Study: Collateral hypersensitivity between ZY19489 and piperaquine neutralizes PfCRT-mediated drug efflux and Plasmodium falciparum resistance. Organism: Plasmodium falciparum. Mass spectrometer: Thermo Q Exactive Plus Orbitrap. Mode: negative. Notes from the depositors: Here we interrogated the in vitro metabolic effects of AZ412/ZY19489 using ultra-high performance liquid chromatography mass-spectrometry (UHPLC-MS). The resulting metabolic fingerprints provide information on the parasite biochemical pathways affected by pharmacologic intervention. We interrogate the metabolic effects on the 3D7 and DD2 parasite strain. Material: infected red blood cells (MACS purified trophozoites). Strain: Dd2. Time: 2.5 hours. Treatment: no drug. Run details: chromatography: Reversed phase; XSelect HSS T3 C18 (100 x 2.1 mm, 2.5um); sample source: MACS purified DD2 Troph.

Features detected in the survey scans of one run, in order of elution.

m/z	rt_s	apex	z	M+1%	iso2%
299.198	1132	1.8e5	-	-	-
295.156	1132	1.6e5	-	-	-
312.229	1132	9.6e4	-	-	-
334.167	1132	1.5e5	-	-	-
305.188	1132	1.1e5	-	-	-
278.140	1133	1.8e5	-	-	-
352.286	1134	1.1e5	-	-	-
335.198	1134	2.4e5	1	21	-
264.161	1134	2.3e5	1	18	-
331.180	1134	1.8e5	-	-	-
390.285	1134	1.6e5	-	-	-
343.225	1134	1.4e5	-	-	-
522.355	1134	1.3e5	-	-	-
394.977	1134	1.2e5	-	-	-
337.178	1134	1.1e5	-	-	-
291.208	1134	7.9e4	-	-	-
310.239	1134	7.4e4	-	-	-
353.050	1135	4.8e5	1	23	-
325.214	1135	3.9e5	-	-	-
291.172	1135	2.3e5	-	-	-
336.182	1135	2.0e5	1	21	-
282.148	1135	1.8e5	-	-	-
338.271	1135	1.7e5	-	-	-
325.178	1135	1.5e5	-	-	-
473.324	1135	1.3e5	-	-	-
360.182	1135	1.2e5	-	-	-
354.302	1135	1.1e5	-	-	-
448.327	1135	8.7e4	-	-	-
358.205	1135	7.0e4	-	-	-
329.282	1135	1.2e5	-	-	-
279.161	1135	7.4e4	-	-	-
292.177	1136	2.7e5	-	-	-
252.161	1137	5.2e5	1	14	-
344.172	1137	8.9e4	-	-	-
294.219	1137	8.9e4	-	-	-
470.324	1137	7.9e4	-	-	-
345.189	1137	6.2e5	1	12	28
487.340	1137	3.0e5	-	-	-
537.355	1137	2.6e5	1	29	-
481.329	1137	2.6e5	1	27	-
322.164	1137	2.3e5	-	-	-
272.151	1137	2.2e5	-	-	-
536.371	1137	2.0e5	1	28	-
523.376	1137	1.9e5	-	-	-
539.371	1137	1.5e5	-	-	-
484.340	1137	1.5e5	-	-	-
373.141	1137	1.4e5	-	-	-
467.313	1137	1.3e5	-	-	-
543.366	1137	1.2e5	-	-	-
553.387	1137	1.1e5	-	-	-
372.203	1137	1.1e5	-	-	-
329.170	1137	1.0e5	-	-	-
538.387	1137	9.3e4	-	-	-
374.178	1137	9.0e4	-	-	-
483.345	1137	8.4e4	-	-	-
268.229	1137	7.9e4	-	-	-
344.193	1137	7.7e4	-	-	-
309.171	1137	7.6e4	-	-	-
365.281	1137	7.0e4	-	-	-
279.149	1137	7.0e4	-	-	-
374.198	1137	6.9e4	-	-	-
521.360	1138	1.8e5	1	28	-
357.276	1138	1.7e5	-	-	-
366.193	1138	1.6e5	-	-	-
451.319	1138	1.0e5	-	-	-
551.371	1138	9.6e4	-	-	-
300.182	1138	5.3e5	-	-	-
341.209	1138	4.3e5	1	19	-
937.243	1138	2.3e5	1	55	-
341.986	1138	2.2e5	-	-	-
593.382	1138	1.4e5	-	-	-
360.293	1138	1.2e5	-	-	-
519.345	1138	1.0e5	-	-	-
254.213	1138	9.4e4	-	-	-
326.217	1138	8.5e4	-	-	-
360.201	1138	8.3e4	-	-	-
557.382	1138	8.1e4	-	-	-
401.215	1139	4.9e5	1	15	37
580.470	1139	3.8e5	1	38	-
280.156	1139	3.1e5	1	18	-
310.167	1139	3.0e5	-	-	-
342.193	1139	2.5e5	1	19	-
392.209	1139	2.4e5	-	-	-
430.204	1139	1.5e5	-	-	-
388.271	1139	1.3e5	-	-	-
416.228	1139	1.3e5	-	-	-
329.191	1139	1.2e5	-	-	-
607.397	1139	1.2e5	-	-	-
359.170	1139	1.1e5	-	-	-
498.356	1139	1.1e5	-	-	-
429.208	1139	9.9e4	-	-	-
595.398	1139	9.5e4	-	-	-
386.218	1139	9.4e4	-	-	-
554.381	1139	9.1e4	-	-	-
592.397	1139	8.6e4	-	-	-
352.190	1139	7.9e4	-	-	-
430.224	1139	7.9e4	-	-	-
404.300	1139	7.5e4	-	-	-
577.387	1139	7.4e4	-	-	-
540.402	1139	1.0e5	-	-	-
257.187	1140	5.2e5	1	14	-
293.164	1140	1.8e5	-	-	-
636.497	1140	1.3e5	1	41	-
427.355	1140	1.1e5	-	-	-
314.154	1140	8.2e4	-	-	-
422.292	1140	7.8e4	-	-	-
271.156	1140	7.0e4	-	-	-
385.308	1141	6.2e5	1	21	-
301.214	1141	5.4e5	1	18	-
935.227	1141	3.8e5	1	55	-
420.276	1141	1.8e5	-	-	-
566.455	1141	1.7e5	1	33	-
344.208	1141	1.6e5	-	-	-
383.292	1141	1.6e5	-	-	-
277.193	1141	1.5e5	-	-	-
376.177	1141	1.5e5	-	-	-
292.156	1141	1.4e5	-	-	-
372.276	1141	1.2e5	-	-	-
423.287	1141	8.7e4	-	-	-
384.313	1141	7.9e4	-	-	-
297.183	1141	7.7e4	-	-	-
277.169	1141	7.6e4	-	-	-
624.570	1141	7.5e4	-	-	-
453.371	1141	6.3e5	1	28	-
395.292	1141	3.8e5	1	28	-
318.905	1141	3.4e5	-	-	-
308.187	1141	3.4e5	1	18	-
316.908	1141	2.5e5	-	-	-
320.902	1141	1.9e5	-	-	-
412.271	1141	1.9e5	1	28	-
467.110	1141	1.6e5	2	56	-
441.334	1141	1.5e5	-	-	-
271.203	1141	1.4e5	-	-	-
535.449	1141	9.3e4	-	-	-
434.311	1141	9.2e4	-	-	-
596.429	1141	8.6e4	-	-	-
342.265	1141	8.5e4	-	-	-
406.243	1141	8.2e4	-	-	-
346.180	1141	7.2e4	-	-	-
370.224	1142	4.1e5	1	20	-
533.433	1142	8.0e4	-	-	-
393.349	1142	4.0e5	1	24	-
299.234	1142	4.0e5	1	18	-
401.339	1142	2.8e5	1	26	-
429.298	1142	2.1e5	1	25	-
309.255	1142	8.5e4	-	-	-
303.193	1143	3.3e5	-	-	-
424.308	1143	2.9e5	1	25	-
437.339	1143	8.6e4	-	-	-
317.201	1143	6.9e4	-	-	-
328.177	1144	2.4e5	1	17	-
382.308	1144	2.3e5	1	22	-
579.402	1144	1.5e5	-	-	-
483.381	1144	9.3e4	-	-	-
424.355	1144	8.2e4	-	-	-
470.397	1144	7.2e4	-	-	-
509.360	1145	3.1e5	1	30	-
388.246	1145	2.4e5	-	-	-
353.318	1145	2.2e5	1	23	-
329.217	1145	2.2e5	-	-	-
471.381	1145	1.5e5	-	-	-
413.339	1145	1.2e5	-	-	-
581.418	1145	1.1e5	-	-	-
493.366	1145	1.0e5	-	-	-
442.318	1145	9.7e4	-	-	-
299.150	1145	9.5e4	-	-	-
345.204	1145	8.3e4	-	-	-
565.423	1145	2.5e5	1	32	-
524.371	1145	1.7e5	-	-	-
347.181	1145	1.4e5	-	-	-
426.323	1145	1.3e5	-	-	-
443.386	1145	7.4e4	-	-	-
293.188	1146	2.9e5	1	18	-
369.981	1146	1.5e5	-	-	-
386.328	1146	1.1e5	-	-	-
348.218	1146	6.0e5	1	20	-
388.233	1146	4.0e5	1	14	-
281.188	1146	3.1e5	1	15	-
393.240	1146	1.5e5	-	-	-
315.182	1146	1.3e5	-	-	-
277.145	1146	1.2e5	-	-	-
301.185	1146	1.0e5	-	-	-
387.324	1146	1.0e5	-	-	-
398.219	1146	8.0e4	-	-	-
327.230	1147	4.2e5	1	22	-
387.236	1147	1.9e5	-	-	-
340.286	1147	1.6e5	-	-	-
262.145	1147	1.6e5	-	-	-
310.276	1147	1.6e5	-	-	-
330.208	1147	1.5e5	-	-	-
638.954	1147	1.4e5	-	-	-
368.208	1147	1.4e5	-	-	-
497.397	1147	1.3e5	-	-	-
269.140	1147	1.3e5	-	-	-
384.196	1147	1.2e5	-	-	-
840.165	1147	1.1e5	-	-	-
335.170	1147	7.6e4	-	-	-
370.308	1147	7.5e4	-	-	-
469.366	1148	3.1e5	1	26	-
283.156	1148	1.8e5	-	-	-
409.344	1148	1.8e5	1	24	-
376.235	1148	1.5e5	-	-	-
352.286	1148	1.0e5	-	-	-
347.211	1148	9.9e4	-	-	-
352.190	1148	9.5e4	-	-	-
371.219	1148	7.6e4	-	-	-
309.183	1148	1.9e5	-	-	-
291.185	1148	1.9e5	-	-	-
304.213	1148	7.2e4	-	-	-
349.287	1148	7.1e4	-	-	-
333.196	1149	9.4e4	-	-	-
255.208	1149	3.0e5	-	-	-
250.145	1149	2.6e5	-	-	-
251.213	1149	2.3e5	-	-	-
361.214	1149	8.8e4	-	-	-
445.188	1150	6.3e5	1	27	-
525.392	1150	2.6e5	1	29	-
422.365	1150	1.2e5	-	-	-
485.360	1150	6.9e5	1	27	-
359.256	1150	6.9e5	1	21	-
335.211	1150	4.8e5	1	12	30
324.181	1150	2.9e5	-	-	-
308.260	1150	2.3e5	-	-	-
511.376	1150	2.1e5	-	-	-
304.169	1150	1.7e5	-	-	-
469.329	1150	1.6e5	-	-	-
278.153	1150	1.3e5	-	-	-
542.418	1150	1.2e5	-	-	-
527.407	1150	1.1e5	-	-	-
376.193	1150	1.1e5	-	-	-
498.392	1150	1.0e5	-	-	-
482.386	1150	9.6e4	-	-	-
540.402	1150	9.0e4	-	-	-
552.402	1150	8.4e4	-	-	-
375.197	1150	7.7e4	-	-	-
420.200	1150	7.2e4	-	-	-
346.208	1150	7.0e4	-	-	-
419.204	1150	7.0e4	-	-	-
338.271	1151	6.1e5	1	21	-
347.205	1151	5.1e5	1	13	27
291.172	1151	3.9e5	-	-	-
397.308	1151	3.4e5	1	22	-
250.218	1151	2.4e5	-	-	-
345.240	1151	1.7e5	-	-	-
367.224	1151	1.6e5	-	-	-
267.172	1151	1.4e5	-	-	-
357.313	1151	1.2e5	-	-	-
541.386	1151	1.2e5	-	-	-
322.276	1151	1.1e5	-	-	-
591.402	1151	1.0e5	-	-	-
362.230	1151	9.6e4	-	-	-
369.248	1151	9.4e4	-	-	-
577.434	1151	7.7e4	-	-	-
497.360	1151	7.7e4	-	-	-
332.151	1151	7.6e4	-	-	-
553.386	1152	5.5e5	1	31	-
372.220	1152	2.8e5	-	-	-
415.355	1152	1.9e5	1	27	-
524.407	1152	1.5e5	-	-	-
335.198	1152	1.5e5	-	-	-
537.355	1152	9.3e4	-	-	-
368.317	1152	6.1e5	1	23	-
415.231	1152	2.4e5	-	-	-
621.413	1152	1.9e5	-	-	-
346.180	1152	1.6e5	-	-	-
370.235	1152	1.2e5	-	-	-
592.434	1152	1.1e5	-	-	-
381.313	1152	9.0e4	-	-	-
609.413	1152	8.7e4	-	-	-
334.251	1153	6.4e5	1	24	-
416.228	1153	5.0e5	1	18	-
317.200	1153	2.4e5	-	-	-
593.418	1153	9.7e4	-	-	-
566.418	1153	8.7e4	-	-	-
329.245	1153	4.7e5	1	18	-
935.227	1153	4.0e5	1	59	-
444.973	1153	2.7e5	-	-	-
319.197	1153	8.1e4	-	-	-
290.153	1153	7.8e4	-	-	-
319.203	1153	7.8e4	-	-	-
433.314	1153	7.2e4	-	-	-
318.166	1153	7.2e4	-	-	-
434.311	1155	1.5e5	-	-	-
327.266	1155	9.8e4	-	-	-
319.216	1155	5.5e5	1	19	31
293.176	1155	2.2e5	-	-	-
316.169	1155	2.2e5	-	-	-
254.213	1155	1.7e5	-	-	-
302.234	1155	1.5e5	-	-	-
283.239	1155	9.1e4	-	-	-
402.206	1155	8.7e4	-	-	-
356.281	1155	8.1e4	-	-	-
321.255	1155	7.7e4	-	-	-
252.197	1156	2.9e5	1	19	-
423.360	1156	2.1e5	-	-	-
313.166	1156	1.7e5	-	-	-
361.227	1156	1.0e5	-	-	-
364.250	1156	8.5e4	-	-	-
346.260	1156	4.9e5	1	19	-
418.316	1156	1.8e5	-	-	-
373.313	1156	1.8e5	-	-	-
411.240	1156	8.7e4	-	-	-
417.319	1156	8.4e4	-	-	-
332.245	1157	6.0e5	1	18	-
281.176	1157	3.5e5	1	19	-
394.294	1157	1.3e5	-	-	-
375.229	1157	9.2e4	-	-	-
470.397	1157	8.3e4	-	-	-
526.459	1157	8.1e4	-	-	-
452.358	1157	7.1e4	-	-	-
391.274	1157	2.5e5	-	-	-
395.328	1157	2.3e5	1	26	-
541.459	1157	1.5e5	-	-	-
336.195	1157	1.4e5	-	-	-
323.198	1157	1.3e5	-	-	-
393.271	1157	7.9e4	-	-	-
309.255	1158	5.9e5	1	21	-
415.318	1158	4.6e5	1	24	-
380.209	1158	4.0e5	1	21	-
264.138	1158	1.7e5	-	-	-
353.209	1158	1.2e5	-	-	-
335.170	1158	7.2e4	-	-	-
384.313	1159	1.2e5	-	-	-
291.208	1159	7.3e4	-	-	-
394.224	1159	3.0e5	1	21	-
385.235	1159	1.6e5	-	-	-
469.438	1159	1.3e5	-	-	-
467.350	1159	9.0e4	-	-	-
451.318	1159	8.6e4	-	-	-
453.334	1159	8.4e4	-	-	-
427.318	1159	7.0e4	-	-	-
353.281	1160	5.2e5	1	21	-
330.185	1160	2.1e5	-	-	-
359.212	1160	1.3e5	-	-	-
302.190	1160	1.3e5	-	-	-
471.344	1160	1.1e5	-	-	-
521.360	1160	9.6e4	-	-	-
347.211	1160	9.5e4	-	-	-
375.206	1160	9.0e4	-	-	-
578.418	1160	8.5e4	-	-	-
284.151	1160	8.5e4	-	-	-
260.142	1160	7.8e4	-	-	-
420.276	1160	7.7e4	-	-	-
406.243	1160	7.3e4	-	-	-
323.234	1160	4.1e5	1	21	-
399.251	1160	3.5e5	1	22	-
688.951	1160	1.9e5	-	-	-
509.396	1160	1.4e5	-	-	-
275.187	1160	1.3e5	-	-	-
269.140	1160	1.1e5	-	-	-
332.183	1160	9.4e4	-	-	-
890.161	1160	9.3e4	-	-	-
422.364	1160	8.8e4	-	-	-
791.716	1160	7.4e4	2	88	-
410.219	1160	7.0e4	-	-	-
336.303	1161	2.7e5	-	-	-
334.180	1161	2.0e5	-	-	-
320.200	1161	1.9e5	-	-	-
525.391	1161	1.7e5	-	-	-
537.391	1161	1.5e5	-	-	-
283.203	1161	1.2e5	-	-	-
388.227	1161	1.0e5	-	-	-
538.386	1161	7.2e4	-	-	-
337.222	1161	6.9e4	-	-	-
314.234	1161	4.6e5	1	18	-
288.218	1161	3.4e5	-	-	-
316.250	1161	3.2e5	-	-	-
376.235	1161	2.6e5	-	-	-
382.308	1161	1.8e5	-	-	-
352.190	1161	1.5e5	-	-	-
458.273	1161	1.3e5	-	-	-
304.156	1161	1.2e5	-	-	-
435.985	1161	1.1e5	-	-	-
424.355	1161	1.1e5	-	-	-
799.727	1161	1.0e5	-	-	-
499.412	1161	9.2e4	-	-	-
539.407	1161	7.5e4	-	-	-
355.252	1161	7.5e4	-	-	-
460.030	1162	4.3e5	-	-	-
391.978	1162	2.9e5	-	-	-
459.033	1162	1.2e5	-	-	-
446.014	1162	1.2e5	-	-	-
444.054	1162	1.1e5	-	-	-
265.145	1162	8.9e4	-	-	-
402.250	1162	8.1e4	-	-	-
582.486	1162	8.0e4	-	-	-
279.172	1162	7.8e4	-	-	-
357.240	1163	6.1e5	1	20	-
798.724	1163	1.6e5	2	86	-
390.212	1163	1.0e5	-	-	-
591.402	1163	9.1e4	-	-	-
346.180	1163	8.5e4	-	-	-
552.402	1163	7.6e4	-	-	-
303.229	1163	7.5e4	-	-	-
331.180	1163	4.4e5	-	-	-
279.208	1163	3.8e5	1	20	-
385.308	1163	3.7e5	1	24	-
362.217	1163	2.3e5	-	-	-
351.229	1163	1.9e5	-	-	-
333.177	1163	1.3e5	-	-	-
